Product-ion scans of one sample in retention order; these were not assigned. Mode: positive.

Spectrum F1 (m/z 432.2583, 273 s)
415.200	999
397.186	143
414.443	99
432.261	88
113.125	67
355.269	54
123.071	45
111.002	44
157.016	44
99.125	39
381.246	38
127.107	36
125.031	36
302.253	34

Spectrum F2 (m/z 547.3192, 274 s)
529.391	999
530.394	744
417.330	397
487.034	297
489.342	262
528.599	256
512.333	239
459.349	205
511.304	194
503.467	136
536.215	128
471.397	123
373.235	119
347.005	115
447.430	112
473.265	101
449.127	100
443.245	97
501.486	92
403.271	88
137.074	88
487.968	85
485.445	83
538.365	82
357.189	79
433.214	76
371.141	73
363.356	72
157.170	70
285.232	69
155.102	69
401.368	68
427.162	67
345.244	66
400.176	65
212.200	64

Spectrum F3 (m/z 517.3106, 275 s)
499.311	999
500.263	948
482.274	417
457.358	366
387.348	317
459.204	303
481.313	171
255.207	153
429.331	150
313.171	146
443.377	130
253.170	120
441.345	119
311.280	118
440.387	115
473.287	110
471.401	103
122.968	102
456.730	102
327.290	100
419.302	97
297.198	97
195.151	95
211.131	86
508.708	85
403.242	81
315.093	80
329.137	79
411.300	79
401.380	76
445.246	75
269.210	69
261.131	68
287.063	68
271.238	68
295.185	67

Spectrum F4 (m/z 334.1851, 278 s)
317.166	999
316.274	675
97.126	428
101.084	357
115.043	314
113.140	259
171.121	255
299.065	217
169.104	188
99.120	187
157.148	180
274.250	174
109.112	142
123.166	140
111.129	132
167.203	127
139.088	113
257.227	100
215.198	90
155.083	85
125.151	82
267.171	77
149.151	74
140.986	66
121.089	64
271.250	59
288.315	58
81.109	54
161.140	53
204.156	53
183.120	52
291.227	51
229.144	51
240.099	46
165.180	45
260.204	44

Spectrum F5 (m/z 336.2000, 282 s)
318.222	999
319.166	413
301.110	138
276.205	137
300.192	124
123.051	123
101.117	121
115.077	120
292.202	115
248.263	98
99.086	97
294.306	91
222.244	89
113.024	75
278.233	70
137.182	65
131.085	61
164.037	60
138.158	57
290.171	57
285.029	57
156.945	56
178.122	44
231.139	43
117.128	42
273.223	42
261.207	39
274.323	39
163.136	38
193.059	36
262.199	35
169.149	35
218.155	34
225.239	34
125.124	33
182.132	33

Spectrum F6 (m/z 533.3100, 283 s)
515.372	999
516.316	867
524.835	549
473.265	517
403.272	383
498.259	307
475.306	275
445.325	263
345.258	119
433.309	114
489.387	114
497.353	111
359.325	100
487.419	97
289.294	95
343.325	94
349.346	93
525.536	93
401.256	91
459.355	90
514.439	90
521.734	89
456.361	82
455.308	81
157.139	75
253.211	73
269.214	73
235.124	73
443.321	71
419.306	71
307.169	68
457.355	68
363.341	68
413.254	67
271.205	67
435.302	65

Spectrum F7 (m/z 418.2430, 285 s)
401.282	999
402.287	423
359.224	217
383.297	150
361.280	144
373.255	123
289.094	94
331.281	89
375.297	86
384.284	75
123.060	74
275.226	74
363.223	73
249.118	64
342.221	63
305.218	60
321.086	58
377.310	57
271.242	57
400.379	56
279.132	54
319.257	54
163.087	41
391.331	40
355.311	39
267.061	39
263.206	37
211.088	37
356.397	36
345.160	34
368.341	34
293.175	33
357.299	33
227.102	33
291.159	32
341.172	31

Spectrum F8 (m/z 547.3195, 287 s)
529.348	999
530.286	642
417.318	326
487.129	284
512.249	271
511.399	217
489.362	185
501.386	129
459.373	114
496.389	111
528.292	110
449.213	109
357.220	104
416.468	97
341.078	95
445.319	87
431.305	84
470.372	81
433.171	78
485.473	78
401.259	73
407.291	70
503.172	70
447.319	68
335.138	65
359.305	65
303.121	63
471.332	61
345.200	60
403.327	60
319.310	60
415.099	58
374.261	57
245.201	56
373.375	56
227.098	55

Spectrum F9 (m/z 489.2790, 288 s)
471.369	999
472.256	915
480.835	561
429.348	205
431.326	186
359.322	168
454.242	161
453.400	160
401.267	155
470.696	146
443.425	132
255.205	100
375.298	94
385.126	90
412.223	83
327.204	83
369.246	80
357.238	77
283.241	76
329.213	69
417.404	69
395.237	68
387.319	64
299.190	63
415.270	61
445.483	60
389.271	60
413.345	57
427.378	57
328.248	57
317.087	49
345.288	48
267.263	48
335.303	46
181.189	45
271.103	45

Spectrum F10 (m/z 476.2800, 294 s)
459.216	999
458.455	275
441.206	181
346.169	116
399.215	108
123.124	100
112.976	88
457.326	71
157.043	66
416.257	59
401.232	59
99.043	55
215.075	49
329.212	44
425.248	43
171.077	41
413.180	41
111.079	34
181.046	32
440.070	31

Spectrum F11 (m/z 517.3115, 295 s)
517.319	999
499.264	653
500.250	492
457.217	219
387.211	216
482.322	147
459.215	122
471.245	97
327.287	78
429.267	77
253.141	67
443.322	63
255.160	61
440.311	59
473.317	55
481.260	54
397.075	53
181.118	53
385.287	50
472.516	50
329.174	47
413.031	46
313.239	44
300.223	40
197.081	39
325.038	39
311.227	39
297.236	37
239.162	36
441.286	35
373.240	34
271.180	34
265.113	32
183.076	32
419.283	32
401.160	32

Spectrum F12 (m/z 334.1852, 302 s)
317.201	999
316.203	585
97.084	287
113.116	260
101.062	255
115.080	208
169.113	194
171.145	188
109.147	186
157.040	185
111.147	163
149.093	143
99.048	143
167.124	127
299.238	105
123.129	98
274.212	96
155.193	85
125.133	70
131.096	69
141.131	65
204.205	60
298.182	57
201.130	43
127.140	43
215.164	42
259.186	40
292.172	36
315.191	35
243.170	35
145.107	34
266.288	33
176.874	33
246.894	33
267.227	33
187.061	33

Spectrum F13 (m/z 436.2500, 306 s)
418.322	999
419.312	744
157.089	452
99.067	400
417.344	334
401.205	312
113.020	268
141.054	237
376.254	227
123.017	209
400.107	177
377.126	158
101.044	158
321.169	124
115.100	116
111.076	109
348.154	108
390.391	101
379.213	87
306.230	85
391.337	85
121.137	82
378.142	81
125.117	80
373.325	77
375.272	75
380.301	72
229.117	71
181.165	70
392.299	69
428.269	64
305.269	64
385.229	62
322.199	61
251.117	61
347.320	58

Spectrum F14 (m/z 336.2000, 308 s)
318.232	999
319.185	360
301.212	159
248.194	121
123.115	112
115.091	109
285.205	96
300.293	92
222.270	76
277.292	72
294.282	68
179.959	63
276.294	58
113.147	52
150.069	51
292.327	48
137.090	45
131.097	43
164.157	40
206.248	38
278.273	36
178.163	36
157.157	35
179.223	35
182.046	32

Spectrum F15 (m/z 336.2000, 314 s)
318.239	999
319.191	466
276.152	166
123.113	149
278.246	137
248.222	122
290.298	114
115.106	113
97.123	105
301.130	95
277.233	81
113.153	81
300.104	79
101.063	72
262.315	71
222.148	70
131.142	65
189.121	63
185.186	61
218.271	60
269.161	59
109.026	59
294.225	51
124.091	49
173.152	43
204.205	42
308.313	42
178.200	41
275.193	40
292.181	39
307.263	37
196.214	37
206.176	37
195.160	36
99.124	35
249.049	34

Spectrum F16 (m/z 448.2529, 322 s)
431.209	999
430.384	438
318.193	397
413.173	322
169.009	311
115.015	204
99.026	193
123.043	172
157.099	171
429.337	152
97.047	150
141.061	136
113.023	128
403.182	125
109.113	110
381.188	107
371.194	105
204.096	99
187.070	98
229.199	96
111.150	95
101.057	91
301.011	91
397.249	75
137.100	68
127.099	68
125.017	66
388.235	62
181.038	58
121.102	58
412.281	55
165.147	55
243.218	54
155.065	49
385.285	47
439.724	47

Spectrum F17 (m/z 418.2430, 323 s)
401.275	999
402.192	414
359.278	175
363.133	170
373.293	129
361.253	117
123.079	109
383.303	101
331.289	91
384.249	86
375.227	60
275.049	54
342.294	52
127.170	51
345.243	51
156.993	49
99.128	49
137.159	48
251.090	48
249.102	47
319.135	46
205.202	46
264.982	45
305.145	44
307.306	42
113.071	42
221.260	39
289.171	38
263.180	37
151.106	37
303.152	36
299.209	35
277.334	34
261.220	34
233.128	34
347.276	33

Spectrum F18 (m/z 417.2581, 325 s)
401.237	999
383.224	203
400.383	201
341.104	118
113.134	100
157.031	76
97.048	62
169.197	58
355.242	58
358.346	54
123.166	46
153.087	41
343.287	39
373.289	37
288.271	34
367.295	33
109.111	32
330.174	31
167.128	31

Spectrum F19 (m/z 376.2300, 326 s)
359.161	999
157.066	503
99.061	424
341.185	374
358.382	319
113.080	123
115.087	83
141.047	79
169.076	77
111.051	76
299.211	72
123.106	60
357.398	58
125.100	50
301.216	49
109.081	48
101.120	47
171.148	45
340.324	40
325.101	38
127.060	35
271.273	35
316.245	35
139.104	34
195.143	34
181.198	34
331.263	30

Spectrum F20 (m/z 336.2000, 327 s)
318.206	999
319.146	434
276.172	137
97.129	118
300.267	111
278.288	97
123.137	96
290.182	80
301.141	75
115.134	66
222.218	64
99.120	55
131.124	49
204.150	47
169.112	44
247.213	44
113.084	43
164.125	40
292.329	39
194.245	39
206.221	37
190.214	36
232.270	35
291.116	33
269.289	31
239.039	31
155.157	30

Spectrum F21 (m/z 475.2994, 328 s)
459.251	999
475.297	704
458.439	249
441.154	209
420.308	129
346.198	120
123.042	96
457.341	94
112.966	88
399.207	86
157.030	81
425.260	65
181.150	57
215.116	53
416.191	53
419.192	52
111.076	45
99.032	45
329.212	43
232.148	34
115.107	33

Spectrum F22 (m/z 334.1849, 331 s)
334.181	999
317.104	679
316.189	479
101.139	268
171.150	219
169.129	213
97.082	212
299.251	201
113.114	151
115.126	143
274.171	142
167.063	132
99.104	113
155.068	100
204.232	99
298.330	94
109.133	91
149.062	90
123.140	79
138.986	78
215.071	71
187.080	70
288.202	67
292.251	66
111.063	66
157.084	64
257.201	48
243.135	46
306.367	46
225.276	45
141.151	44
276.225	44
127.125	36
131.031	36
125.086	36
95.117	35

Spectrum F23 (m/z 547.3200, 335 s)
529.264	999
530.310	738
417.326	252
487.347	248
512.320	186
511.199	161
489.362	161
459.289	153
503.415	139
473.460	103
538.644	82
475.276	76
347.321	61
433.260	60
447.265	59
387.264	56
501.426	54
536.654	53
343.297	50
309.322	50
303.256	49
267.162	49
457.458	47
137.057	46
471.381	45
449.096	45
177.121	44
502.756	43
403.307	43
327.052	43
484.511	41
269.274	41
359.269	40
485.441	38
427.154	36
461.293	35

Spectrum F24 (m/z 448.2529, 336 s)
431.199	999
430.323	406
318.170	381
169.078	297
413.214	288
99.029	197
123.076	151
115.046	150
113.047	147
97.053	147
371.168	146
156.994	135
141.127	130
109.016	126
403.246	126
429.335	108
204.093	86
381.264	84
111.097	78
187.018	77
139.149	67
137.133	67
412.353	65
385.275	64
243.029	62
101.121	62
388.254	59
125.090	59
171.077	56
397.282	54
154.947	54
301.264	50
183.062	49
153.043	48
402.458	48
151.127	45

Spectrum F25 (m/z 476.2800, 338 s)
459.263	999
458.406	247
420.258	195
441.298	158
346.224	101
457.294	84
113.010	82
123.040	77
157.057	75
399.209	70
99.082	56
419.241	52
214.997	51
181.071	50
416.280	48
171.080	43
111.077	42
401.189	41
169.107	40
137.078	37
141.066	36
303.304	33
329.285	32
425.258	30

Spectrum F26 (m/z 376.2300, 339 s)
359.188	999
157.039	478
341.183	386
99.018	366
358.266	254
97.089	108
113.052	102
169.164	79
123.063	78
115.067	73
111.146	68
125.041	65
141.050	56
109.068	53
299.236	46
101.105	45
357.257	43
301.168	41
316.108	40
313.125	40
229.148	39
325.317	39
271.275	38
171.089	38
317.199	38
246.219	35
167.143	34
340.216	33
127.033	32
137.140	31

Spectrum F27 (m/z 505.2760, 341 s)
489.298	999
488.463	938
471.339	497
376.336	361
487.484	291
123.095	278
157.080	264
446.322	138
455.402	137
111.078	124
169.081	123
125.103	121
443.389	119
137.133	118
429.330	117
417.473	113
470.193	112
333.279	107
113.129	98
141.175	96
463.861	94
139.072	90
431.331	90
461.373	90
243.103	84
448.318	82
171.063	81
229.254	79
430.406	79
245.233	75
115.112	75
460.387	70
99.084	68
418.423	66
167.127	64
444.329	64

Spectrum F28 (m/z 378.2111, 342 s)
361.257	999
99.040	844
360.294	826
115.087	665
248.257	620
97.061	606
113.151	518
157.111	464
111.076	406
141.120	328
101.089	257
155.149	219
318.310	217
109.133	177
231.135	171
85.119	142
181.083	132
139.127	131
290.227	122
171.118	103
327.202	101
363.352	98
157.973	94
276.236	93
311.205	91
342.286	82
316.294	82
173.091	78
137.120	75
159.060	72
199.227	71
317.272	68
252.230	65
165.101	65
203.138	63
87.113	61

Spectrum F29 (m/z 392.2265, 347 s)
375.182	999
374.282	890
373.412	259
157.064	239
357.193	233
113.083	232
97.128	183
262.226	145
332.240	134
334.229	133
125.053	119
115.098	114
139.056	108
141.137	107
149.098	96
329.250	93
101.099	92
123.131	82
111.150	78
171.117	77
127.128	77
315.195	76
333.393	74
346.333	71
279.168	69
280.171	68
341.338	67
109.134	65
137.131	62
292.194	61
364.420	59
173.141	58
204.154	58
318.278	56
169.179	54
330.321	52

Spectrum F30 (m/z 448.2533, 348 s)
431.249	999
430.506	660
318.250	405
169.063	357
413.308	319
157.032	226
113.007	202
141.157	202
97.073	190
99.061	188
115.106	180
123.093	173
204.100	166
109.059	165
111.046	143
371.191	136
397.051	119
125.079	118
403.271	109
290.224	101
402.386	101
388.181	100
187.176	100
429.361	95
395.403	74
155.088	72
137.019	71
439.673	70
385.308	68
131.093	67
301.222	67
229.191	62
381.294	61
432.166	60
127.016	56
153.071	52

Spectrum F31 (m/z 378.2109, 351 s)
361.159	999
99.036	949
360.239	930
115.089	651
97.057	598
248.140	587
141.071	553
113.098	502
123.110	430
157.102	413
111.078	402
101.084	397
137.065	267
318.204	240
287.029	202
95.110	175
343.178	175
231.202	170
142.084	151
155.177	138
109.148	135
85.081	125
363.189	123
159.126	118
197.022	102
139.106	99
319.152	98
131.137	94
125.135	86
290.310	82
229.213	81
334.116	78
303.221	78
336.258	75
264.165	74
91.046	73

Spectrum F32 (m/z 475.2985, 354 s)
459.277	999
420.253	284
458.387	247
441.229	164
113.062	111
346.317	91
123.041	91
419.263	79
457.335	74
157.118	73
399.284	73
111.128	53
215.175	52
440.491	47
329.259	45
99.135	43
416.269	42
181.067	35
179.093	35
232.252	34
171.138	32
401.216	32

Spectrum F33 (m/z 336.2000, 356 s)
318.257	999
319.229	280
276.216	164
115.091	98
300.294	95
278.237	87
248.260	86
218.190	75
123.126	74
301.234	68
222.223	63
99.133	55
290.134	53
113.142	51
292.255	51
277.180	48
95.082	48
206.265	46
180.156	38
178.208	38
159.185	37
153.126	37
157.155	36
189.009	33
138.144	33
169.131	32
109.140	31
291.192	30

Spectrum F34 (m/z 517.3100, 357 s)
499.351	999
500.327	426
457.207	285
429.257	222
387.259	215
482.319	186
459.356	166
443.286	133
197.184	111
329.102	99
481.420	98
385.212	83
473.377	74
471.502	69
327.077	66
255.140	66
311.237	66
123.142	64
325.271	63
211.134	56
441.301	56
508.745	55
371.326	55
445.353	54
440.285	51
297.260	50
223.202	49
419.296	48
423.361	47
195.120	46
343.368	45
417.298	45
181.111	45
485.436	43
271.236	42
439.353	41

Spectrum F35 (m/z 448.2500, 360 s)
431.219	999
430.331	443
169.035	302
413.263	293
318.137	275
99.028	189
123.074	182
115.124	148
97.085	143
141.100	139
113.028	134
371.090	128
403.232	126
204.093	114
157.104	112
412.318	100
429.345	99
109.117	97
381.274	84
187.069	82
125.019	79
137.136	74
101.096	73
388.343	70
111.052	68
397.296	56
165.096	55
171.064	53
290.174	53
127.125	53
131.040	52
401.423	51
301.170	51
316.969	50
318.836	50
385.256	49

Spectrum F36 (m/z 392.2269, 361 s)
374.288	999
375.264	763
99.049	294
357.281	276
157.160	214
373.307	160
113.048	155
123.011	120
356.402	114
341.293	111
115.126	107
149.110	95
125.146	89
141.116	80
329.267	78
346.190	74
332.299	74
280.211	73
171.130	73
169.093	71
127.135	69
279.202	69
109.141	67
262.220	65
334.305	63
278.248	47
151.115	45
384.194	45
209.205	45
167.197	44
150.122	44
219.130	44
333.153	44
325.276	43
350.389	42
153.093	40

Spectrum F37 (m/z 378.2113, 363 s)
361.178	999
360.255	996
99.131	709
115.120	441
113.102	341
248.236	323
157.154	316
141.104	264
123.039	254
343.274	238
171.187	182
85.026	149
290.314	146
231.135	125
359.350	116
155.159	109
320.325	107
127.045	96
109.104	95
142.152	87
327.270	83
318.151	79
315.202	79
289.315	77
153.084	76
193.180	73
236.207	70
125.102	68
284.957	61
181.182	59
139.127	58
159.206	55
220.191	52
287.264	51
214.906	50
264.287	49

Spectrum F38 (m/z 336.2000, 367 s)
318.248	999
319.172	334
276.270	138
278.207	112
300.255	101
248.306	98
123.131	96
115.021	96
99.105	70
101.007	58
277.170	49
131.037	43
294.163	42
285.274	40
301.242	39
111.139	38
222.197	38
164.169	36
124.135	34
157.021	34
273.169	33
121.156	33
282.331	32

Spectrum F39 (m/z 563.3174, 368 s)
545.452	999
546.418	258
433.264	252
544.604	252
503.360	233
505.399	214
475.307	202
501.399	144
528.331	138
517.420	124
527.394	121
519.422	94
377.285	94
489.207	90
449.378	77
463.308	73
349.290	66
363.283	60
305.156	58
379.292	55
389.238	55
291.202	54
459.424	53
417.296	53
499.488	51
319.204	51
393.195	49
333.321	49
502.495	48
391.224	48
486.381	48
487.394	48
316.862	47
323.209	47
357.282	46
445.129	46

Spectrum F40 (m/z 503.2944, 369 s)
485.412	999
486.365	988
443.289	254
445.352	217
494.586	178
373.134	161
264.301	155
415.320	136
467.490	134
468.235	131
484.385	99
457.346	81
459.284	79
403.315	61
371.248	58
387.284	53
427.322	52
347.292	50
440.538	49
421.466	49
341.199	47
281.207	47
313.302	47
123.082	45
475.460	45
429.361	44
317.391	42
303.299	41
299.296	39
181.090	39
195.199	39
309.220	39
177.207	38
359.300	38
355.396	38
297.078	37

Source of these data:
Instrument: LTQ Velos ETD
Run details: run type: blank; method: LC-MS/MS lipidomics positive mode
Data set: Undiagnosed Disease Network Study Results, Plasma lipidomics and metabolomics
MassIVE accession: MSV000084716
